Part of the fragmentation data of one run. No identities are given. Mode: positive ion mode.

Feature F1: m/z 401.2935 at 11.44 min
m/e, abundance
74.0970, 100.0
147.1857, 3.2
183.1628, 12.7
216.8910, 18.6
303.3247, 5.4

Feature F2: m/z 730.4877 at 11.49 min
m/e, abundance
69.0263, 4.8
74.0970, 100.0
102.0463, 4.5
147.1850, 10.6
183.1622, 94.7
185.1589, 21.0

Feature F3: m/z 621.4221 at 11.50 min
m/e, abundance
74.0970, 100.0
75.0992, 3.1
110.8910, 3.3
132.8580, 3.5
147.0592, 3.3
147.1852, 8.5
150.1771, 3.2
161.1963, 3.3
172.0582, 3.4
183.1621, 60.2
185.1595, 17.3
219.0020, 13.7
300.8596, 3.5

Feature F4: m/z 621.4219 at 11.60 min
m/e, abundance
67.0650, 5.2
74.0970, 100.0
85.9093, 5.5
129.9508, 5.4
147.1862, 14.5
158.8190, 5.3
183.1621, 64.2
185.1588, 18.3
218.9237, 13.4
218.9497, 11.8
303.3302, 7.2

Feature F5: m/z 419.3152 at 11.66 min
m/e, abundance
57.0705, 52.7
71.0861, 92.1
77.9372, 5.3
85.1017, 50.1
121.0972, 5.6
149.0232, 100.0
348.0577, 6.6

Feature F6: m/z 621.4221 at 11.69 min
m/e, abundance
74.0970, 100.0
147.1856, 9.3
183.1624, 58.1
185.1599, 16.9
254.1311, 3.0
303.3405, 5.4
314.7922, 3.2
417.9129, 3.3

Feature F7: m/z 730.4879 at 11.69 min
m/e, abundance
74.0970, 90.1
147.1857, 17.6
167.8698, 5.7
183.1622, 100.0
185.1595, 21.9
219.2485, 19.4
338.8675, 6.1
446.7530, 5.7

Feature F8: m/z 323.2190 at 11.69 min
m/e, abundance
187.0501, 7.5
220.2739, 11.6
303.3317, 5.8
323.2184, 100.0

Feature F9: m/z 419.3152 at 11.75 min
m/e, abundance
57.0705, 55.8
71.0860, 100.0
74.0971, 5.8
85.1018, 50.8
97.9709, 5.6
149.0234, 93.0
303.3230, 11.5

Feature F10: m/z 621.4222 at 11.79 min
m/e, abundance
70.9470, 4.0
74.0970, 100.0
99.1105, 4.1
147.1856, 11.2
183.1623, 62.5
185.1593, 15.7
303.3174, 4.0
305.7349, 3.4

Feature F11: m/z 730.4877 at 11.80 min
m/e, abundance
74.0970, 100.0
119.9886, 4.6
147.1853, 14.4
183.1622, 89.2
185.1593, 13.9

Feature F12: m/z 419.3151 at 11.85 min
m/e, abundance
57.0705, 49.7
71.0861, 100.0
74.0973, 5.9
85.1016, 54.2
115.8615, 5.7
121.9948, 5.9
149.0233, 83.7
221.2216, 5.0
245.8692, 5.2
389.1809, 6.6

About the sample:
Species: Synechococcus elongatus
Mass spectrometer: Q Exactive HF
Preparation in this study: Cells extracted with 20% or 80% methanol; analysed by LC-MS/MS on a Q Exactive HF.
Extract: 20% methanol
Strain: PCC 7942
Genotype: cutA knockout
Dataset: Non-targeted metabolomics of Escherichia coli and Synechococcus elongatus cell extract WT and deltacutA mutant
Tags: CutA, PII-like
